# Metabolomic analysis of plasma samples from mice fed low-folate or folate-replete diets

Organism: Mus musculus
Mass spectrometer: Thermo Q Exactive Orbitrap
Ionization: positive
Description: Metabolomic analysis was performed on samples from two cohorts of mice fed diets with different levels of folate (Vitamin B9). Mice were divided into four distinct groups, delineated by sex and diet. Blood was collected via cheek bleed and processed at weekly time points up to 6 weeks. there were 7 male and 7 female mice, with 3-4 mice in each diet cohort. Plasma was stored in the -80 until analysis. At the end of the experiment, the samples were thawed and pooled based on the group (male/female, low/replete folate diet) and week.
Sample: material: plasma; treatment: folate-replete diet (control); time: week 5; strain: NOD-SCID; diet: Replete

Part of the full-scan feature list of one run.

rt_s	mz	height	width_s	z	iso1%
1168	400.244	1.6e5	98	-	-
1168	111.055	1.5e5	267	-	-
1168	121.966	1.4e5	265	-	-
1168	274.932	1.1e5	47	-	-
1168	277.199	7.8e4	89	-	-
1168	167.082	5.2e4	13	-	-
1170	112.087	6.4e5	269	-	-
1170	212.081	1.4e5	50	-	-
1170	128.071	1.0e5	110	-	-
1170	212.112	8.2e4	22	-	-
1171	218.936	7.4e4	27	-	-
1171	102.013	6.7e4	44	-	-
1172	154.044	1.2e5	270	-	-
1172	396.915	8.4e4	53	-	-
1172	126.066	7.3e4	30	-	-
1172	413.266	5.5e4	36	-	-
1172	393.290	5.5e4	13	-	-
1173	194.118	2.3e5	99	-	-
1173	102.091	6.8e4	71	-	-
1173	166.144	5.7e4	50	-	-
1174	212.081	1.4e5	29	-	-
1174	318.938	7.3e4	34	-	-
1174	219.195	7.2e4	104	-	-
1176	296.926	2.0e5	69	-	-
1176	140.959	5.8e4	30	-	-
1176	352.909	5.4e4	12	-	-
1176	199.144	5.2e4	14	-	-
1177	297.960	1.5e5	64	-	-
1177	186.124	1.3e5	296	-	-
1177	261.121	1.2e5	63	-	-
1177	138.055	9.8e4	109	-	-
1177	447.346	6.3e4	34	-	-
1177	360.864	6.2e4	36	-	-
1178	405.199	3.7e5	70	-	-
1178	212.014	1.6e5	68	-	-
1178	97.991	1.1e5	83	-	-
1178	158.081	8.8e4	63	-	-
1178	96.064	6.5e4	47	-	-
1178	124.039	6.3e4	34	-	-
1178	96.957	6.1e4	41	-	-
1178	462.146	5.9e4	10	-	-
1178	81.045	5.2e4	7	-	-
1179	74.060	1.2e5	328	-	-
1179	273.960	9.7e4	47	-	-
1179	244.933	7.7e4	68	-	-
1179	375.903	7.3e4	54	-	-
1179	461.138	6.3e4	30	-	-
1179	185.128	5.3e4	12	-	-
1180	452.880	1.8e5	52	-	-
1180	241.155	1.5e5	108	-	-
1180	172.116	1.4e5	82	-	-
1180	171.100	6.7e4	21	-	-
1180	143.082	6.3e4	23	-	-
1182	123.040	1.9e5	93	-	-
1182	378.900	1.4e5	56	-	-
1182	162.076	9.0e4	110	-	-
1182	252.025	7.0e4	73	-	-
1182	211.169	6.5e4	50	-	-
1182	280.983	6.2e4	6	-	-
1182	353.207	5.6e4	23	-	-
1182	98.060	5.6e4	19	-	-
1182	123.117	5.5e4	11	-	-
1182	316.188	5.4e4	10	-	-
1182	400.857	5.2e4	8	-	-
1183	214.099	3.5e5	88	-	-
1183	136.950	6.8e4	58	-	-
1183	234.065	5.6e4	8	-	-
1184	215.094	1.8e5	82	-	-
1184	406.202	8.8e4	53	-	-
1184	213.160	6.9e4	42	-	-
1184	169.134	5.3e4	8	-	-
1185	236.073	3.7e5	65	-	-
1185	125.107	9.5e4	113	-	-
1185	236.081	8.3e4	52	-	-
1185	420.332	8.2e4	33	-	-
1185	234.089	5.8e4	29	-	-
1185	250.178	5.8e4	6	-	-
1185	137.108	5.7e4	18	-	-
1185	338.908	5.2e4	8	-	-
1186	239.139	5.2e5	106	-	-
1186	128.082	7.7e4	105	-	-
1186	141.091	5.3e4	19	-	-
1188	135.107	1.8e5	60	-	-
1188	438.841	1.6e5	63	-	-
1188	208.154	1.1e5	380	-	-
1188	150.121	1.1e5	105	-	-
1188	149.060	1.1e5	100	-	-
1188	160.901	5.9e4	15	-	-
1189	235.080	5.5e5	66	-	-
1189	212.106	3.1e5	57	-	-
1189	162.929	1.2e5	69	-	-
1189	135.144	9.2e4	16	-	-
1190	203.053	6.9e4	42	-	-
1190	154.086	6.1e4	17	-	-
1191	193.095	2.4e5	48	-	-
1191	213.094	2.2e5	65	-	-
1191	274.944	1.9e5	58	-	-
1191	135.096	1.9e5	36	-	-
1191	352.921	1.9e5	45	-	-
1191	133.086	1.2e5	377	-	-
1191	174.001	1.1e5	41	-	-
1191	382.876	9.1e4	48	-	-
1191	202.069	7.4e4	52	-	-
1191	400.885	6.9e4	42	-	-
1191	82.014	6.6e4	53	-	-
1191	167.034	5.6e4	11	-	-
1192	194.085	3.9e5	97	-	-
1192	351.937	2.6e5	50	-	-
1192	311.945	1.7e5	39	-	-
1192	375.937	1.6e5	50	-	-
1192	142.086	8.6e4	102	-	-
1192	136.062	7.3e4	35	-	-
1192	100.039	6.8e4	54	-	-
1192	145.986	6.6e4	10	-	-
1192	153.091	5.9e4	29	-	-
1192	164.067	5.8e4	52	-	-
1192	198.112	5.5e4	12	-	-
1194	136.108	7.3e4	86	-	-
1195	274.994	8.6e4	53	-	-
1195	170.118	7.5e4	81	-	-
1195	154.123	6.3e4	39	-	-
1195	179.990	5.7e4	8	-	-
1195	181.939	5.2e4	13	-	-
1196	198.001	1.7e5	65	-	-
1196	212.109	1.3e5	33	-	-
1196	135.107	1.2e5	10	-	-
1196	226.180	8.5e4	99	-	-
1196	335.158	5.6e4	11	-	-
1196	183.102	5.6e4	17	-	-
1197	112.087	6.2e5	5	-	-
1197	445.165	4.3e5	56	1	20
1197	104.071	3.4e5	89	-	-
1197	143.040	3.1e5	86	-	-
1197	313.176	1.3e5	89	-	-
1197	119.040	1.2e5	63	-	-
1197	151.112	1.0e5	125	-	-
1197	257.968	1.0e5	51	-	-
1197	126.055	8.2e4	81	-	-
1197	151.097	8.0e4	106	-	-
1197	434.334	7.3e4	82	-	-
1197	144.993	7.3e4	48	-	-
1197	212.113	6.9e4	13	-	-
1197	169.086	5.6e4	11	-	-
1199	120.024	1.4e5	66	-	-
1199	193.134	1.3e5	115	-	-
1199	256.984	9.0e4	48	-	-
1199	218.949	7.4e4	75	-	-
1612	1062.585	5.3e4	1	-	-
1617	1078.509	5.6e4	2	-	-
1617	1081.157	5.1e4	2	-	-
1619	1091.781	6.1e4	1	-	-
1624	1061.222	5.2e4	2	-	-
1625	1096.267	6.1e4	2	-	-
1625	1077.245	5.2e4	2	-	-
1625	1091.909	5.5e4	1	-	-
1625	1069.257	6.4e4	1	-	-
1626	1091.535	5.5e4	5	-	-
1626	1091.666	5.6e4	6	-	-
1627	1097.857	5.1e4	3	-	-
1629	1093.047	5.9e4	3	-	-
1629	1089.532	5.2e4	3	-	-
1629	1095.196	5.3e4	3	-	-
1630	1072.084	5.7e4	2	-	-
1630	1079.204	5.5e4	2	-	-
1630	1089.161	5.4e4	3	-	-
1630	1072.890	5.3e4	1	-	-
1631	1091.911	7.1e4	3	-	-
1631	1097.051	7.9e4	2	-	-
1631	1094.941	5.2e4	2	-	-
1633	1043.500	6.0e4	2	-	-
1633	1091.659	5.4e4	5	-	-
1633	1006.439	5.1e4	2	-	-
1634	1062.455	5.8e4	2	-	-
1634	1064.401	5.1e4	2	-	-
1634	1089.783	5.8e4	4	-	-
1635	1070.341	6.3e4	3	-	-
1635	1080.694	5.9e4	1	-	-
1636	1091.912	6.1e4	4	-	-
1637	1077.806	7.3e4	2	-	-
1637	1082.249	5.3e4	2	-	-
1637	1092.676	5.1e4	2	-	-
1637	1024.852	6.1e4	3	-	-
1637	1092.402	5.3e4	1	-	-
1638	1096.040	6.5e4	3	-	-
1638	1052.387	6.7e4	2	-	-
1638	1089.661	7.4e4	3	-	-
1638	1093.281	5.2e4	2	-	-
1639	1092.286	5.2e4	4	-	-
1639	1086.484	6.2e4	3	-	-
1640	1089.280	5.2e4	3	-	-
1640	1080.012	5.6e4	3	-	-
1640	1091.288	5.4e4	4	2	171
1641	1082.260	5.1e4	4	-	-
1641	1038.426	6.9e4	2	-	-
1642	1043.023	5.4e4	2	-	-
1642	1091.408	5.6e4	5	-	-
1643	1031.330	6.2e4	2	-	-
1643	1078.764	5.8e4	2	-	-
1643	1050.133	5.7e4	1	-	-
1644	1060.709	7.0e4	2	-	-
